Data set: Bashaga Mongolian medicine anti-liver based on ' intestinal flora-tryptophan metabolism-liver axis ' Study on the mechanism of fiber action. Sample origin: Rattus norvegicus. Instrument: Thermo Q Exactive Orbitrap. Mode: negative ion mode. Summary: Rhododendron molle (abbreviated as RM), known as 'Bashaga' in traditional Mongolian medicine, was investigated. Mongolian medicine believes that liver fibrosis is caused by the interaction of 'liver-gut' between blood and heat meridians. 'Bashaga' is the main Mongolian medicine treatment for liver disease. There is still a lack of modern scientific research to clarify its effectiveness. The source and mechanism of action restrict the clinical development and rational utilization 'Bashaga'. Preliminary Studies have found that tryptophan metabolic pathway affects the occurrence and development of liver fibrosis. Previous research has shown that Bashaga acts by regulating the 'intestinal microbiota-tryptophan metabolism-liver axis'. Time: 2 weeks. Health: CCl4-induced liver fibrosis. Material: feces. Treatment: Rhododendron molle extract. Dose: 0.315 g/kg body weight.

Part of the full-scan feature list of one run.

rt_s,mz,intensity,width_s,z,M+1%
224,383.2075,6.6e5,23,1,19
224,363.1812,6.6e5,11,-,-
226,347.2436,2.5e6,13,1,18
226,359.2073,1.3e6,17,1,18
226,245.1390,1.2e6,17,1,11
226,251.0593,1.2e6,8,-,-
226,317.1061,9.3e5,13,-,-
226,403.2335,9.2e5,23,1,21
226,412.1035,7.9e5,8,-,-
226,337.0386,7.1e5,8,-,-
226,351.1812,6.8e5,10,-,-
226,283.1549,6.7e5,28,-,-
228,285.1131,1.7e7,8,1,18
228,329.1029,1.4e7,11,1,17
228,343.2123,3.7e6,19,1,21
228,241.1230,1.2e6,8,-,-
228,265.0751,8.2e5,10,-,-
230,129.0545,9.5e6,15,1,6
230,347.1135,4.5e6,11,1,17
230,273.1706,3.6e6,13,1,15
230,357.0978,3.2e6,8,1,21
230,195.0654,2.1e6,11,-,-
230,121.0282,2.0e6,8,-,-
230,171.0653,1.3e6,13,-,-
230,223.0968,1.0e6,8,-,-
230,165.0547,9.2e5,8,-,-
230,571.2185,5.9e5,13,1,36
230,319.0675,5.9e5,8,-,-
232,389.1240,4.0e7,11,1,22
232,187.0967,1.0e7,11,1,9
232,345.2279,3.3e6,21,1,18
232,291.0907,1.5e6,11,-,-
232,271.1913,1.2e6,11,-,-
232,319.1217,8.6e5,15,-,-
232,359.1137,8.5e5,21,-,-
232,411.1057,7.8e5,8,-,-
232,125.0959,7.3e5,8,-,-
232,365.2329,7.0e5,11,-,-
234,297.0765,1.9e6,9,-,-
234,601.2285,1.7e6,11,1,34
234,317.1966,1.4e6,13,-,-
234,389.1636,1.3e6,30,1,21
234,449.1452,9.8e5,11,-,-
234,195.1018,8.3e5,6,-,-
234,381.2281,7.3e5,19,-,-
234,492.2955,7.2e5,13,-,-
234,500.2976,7.2e5,23,1,31
234,319.1660,6.2e5,9,-,-
234,645.2545,6.1e5,13,-,-
236,405.1553,3.8e6,11,1,21
236,419.1346,1.8e6,13,1,22
236,303.2174,1.7e6,11,1,14
236,345.1341,1.6e6,13,-,-
236,391.1792,1.5e6,11,1,18
236,271.1549,9.1e5,30,1,19
236,491.2856,9.0e5,19,-,-
236,349.2017,8.0e5,13,1,28
236,651.2913,6.4e5,11,1,29
236,387.1486,6.1e5,19,-,-
238,361.1654,6.6e6,11,1,22
238,423.2749,5.8e6,17,1,26
238,389.2543,1.2e6,23,1,21
238,513.3430,8.5e5,23,1,29
238,447.1293,7.5e5,9,-,-
238,407.1344,7.2e5,9,-,-
238,419.0804,7.1e5,11,-,-
238,424.1609,6.5e5,9,-,-
238,537.3428,6.4e5,15,1,28
238,391.2702,6.3e5,23,-,-
238,599.2133,6.2e5,13,-,-
241,375.1445,1.7e7,9,1,21
241,583.1815,3.0e6,13,1,33
241,355.1218,1.5e6,11,-,-
241,387.2386,1.2e6,23,1,26
241,199.0966,1.0e6,9,-,-
241,393.2757,9.5e5,11,-,-
241,456.2713,6.2e5,9,-,-
241,439.2825,5.9e5,9,-,-
243,377.1239,2.3e6,9,-,-
243,393.1950,1.9e6,15,1,21
243,237.1126,1.1e6,9,-,-
243,485.2210,1.1e6,15,1,27
243,519.3326,9.3e5,21,1,38
243,633.2924,8.8e5,13,1,41
243,301.2017,8.3e5,11,-,-
243,227.0918,6.8e5,6,-,-
243,555.2237,6.3e5,13,1,34
243,467.2645,5.9e5,26,1,27
245,421.2592,1.4e6,26,1,34
245,479.3010,8.4e5,26,1,35
245,375.2750,7.5e5,17,1,26
247,435.1655,4.3e6,9,1,23
247,363.1448,1.7e6,9,1,22
247,481.3167,1.2e6,24,1,29
247,359.2702,1.2e6,9,-,-
247,331.1188,9.7e5,11,-,-
247,139.1116,6.5e5,11,-,-
247,427.3171,5.9e5,9,-,-
247,673.2904,5.8e5,11,1,34
249,201.1124,1.5e7,9,1,10
249,517.3164,4.2e6,9,1,30
249,365.2329,3.5e6,11,1,20
249,363.2174,2.4e6,11,1,22
249,585.2339,1.6e6,11,1,32
249,365.1965,1.4e6,11,1,21
249,281.1392,7.2e5,11,-,-
251,405.1551,4.8e6,9,1,22
251,583.2940,8.3e5,15,1,32
253,629.2595,7.3e5,9,-,-
256,423.2748,8.5e6,11,1,26
256,469.2801,4.4e6,11,1,26
256,403.2696,1.4e6,11,1,25
256,613.2282,1.0e6,13,1,35
256,403.2485,5.9e5,43,1,31
258,345.2278,1.5e7,11,1,19
258,511.3270,1.9e6,13,1,32
258,583.2179,9.3e5,11,1,33
258,367.2120,8.8e5,51,-,-
258,599.2497,6.4e5,9,-,-
260,285.1129,1.0e6,13,-,-
260,137.0231,7.7e5,11,-,-
262,305.1867,1.4e6,9,1,17
262,327.2174,8.2e5,15,1,23
262,373.2593,6.9e5,43,1,27
264,407.2798,3.3e7,11,1,26
264,409.1897,3.2e6,24,1,24
264,279.1599,8.7e5,9,-,-
264,569.2387,8.3e5,15,1,39
264,443.2563,7.4e5,11,1,27
264,551.3585,7.3e5,17,1,36
266,503.3375,9.2e6,9,1,33
266,331.2487,4.7e6,9,1,19
266,215.1281,2.6e6,11,-,-
266,485.2906,1.6e6,13,1,31
266,367.2485,1.1e6,9,1,20
266,517.0981,5.9e5,9,-,-
269,407.1742,2.8e6,13,1,23
269,256.0611,7.6e5,9,-,-
271,489.3220,2.9e6,13,1,31
271,583.2950,7.7e5,15,1,41
273,365.2328,2.2e6,11,1,25
273,329.2330,1.8e6,13,1,17
273,357.0614,5.9e5,9,-,-
275,581.2781,4.6e6,11,1,35
275,569.3144,3.6e6,9,1,32
275,301.2017,3.3e6,11,1,14
275,401.0873,3.1e6,11,1,20
275,517.3164,2.7e6,13,1,32
275,315.1235,2.6e6,9,1,20
275,227.1282,1.1e6,11,-,-
275,265.1442,8.7e5,11,-,-
277,453.2853,3.5e7,9,1,28
277,815.5664,1.0e7,9,1,51
277,393.1949,8.3e6,9,1,20
277,357.1339,2.4e6,11,1,28
277,420.1295,2.2e6,11,1,28
277,475.2673,1.9e6,11,1,34
277,553.2835,1.5e6,19,1,31
277,421.1865,1.5e6,9,-,-
277,375.1812,1.1e6,9,-,-
277,323.1857,1.1e6,11,-,-
277,837.5476,1.0e6,15,1,55
277,553.2101,8.6e5,13,1,30
277,293.1062,7.3e5,11,-,-
277,371.2435,6.9e5,17,1,26
277,327.1234,6.5e5,13,-,-
277,549.3427,6.3e5,13,1,36
277,390.1191,6.3e5,6,-,-
279,501.3216,7.0e6,11,1,31
279,363.2174,3.6e6,9,1,26
279,465.3215,3.0e6,11,1,31
279,487.3061,2.7e6,24,1,28
279,297.1128,2.7e6,9,1,20
279,360.1085,2.4e6,9,1,20
279,405.2642,2.3e6,30,1,30
279,473.3266,1.7e6,13,1,36
279,451.2697,1.1e6,32,1,34
279,415.1784,6.9e5,13,1,30
281,503.3006,6.8e5,17,1,33
284,500.2971,1.2e6,11,1,26
286,567.2988,5.8e6,11,1,34
286,291.1235,3.0e6,9,1,17
286,287.2225,2.4e6,9,1,15
286,122.8928,1.0e6,13,-,-
286,553.3191,7.3e5,15,-,-
288,229.1439,3.2e7,11,1,13
288,503.3374,1.2e7,11,1,33
288,225.1489,2.0e6,11,1,14
288,554.3477,2.0e6,11,1,41
288,251.1259,1.1e6,11,-,-
288,143.8639,1.1e6,22,-,-
288,671.2746,7.9e5,11,-,-
290,331.2487,6.1e6,15,1,19
292,515.3009,1.0e6,20,1,21
292,257.0815,9.5e5,9,-,-
292,535.3633,6.1e5,11,1,33
294,453.2854,1.0e7,11,1,30
294,375.1842,2.4e6,11,1,20
294,409.1719,6.3e5,15,1,20
297,517.3166,2.1e6,9,1,32
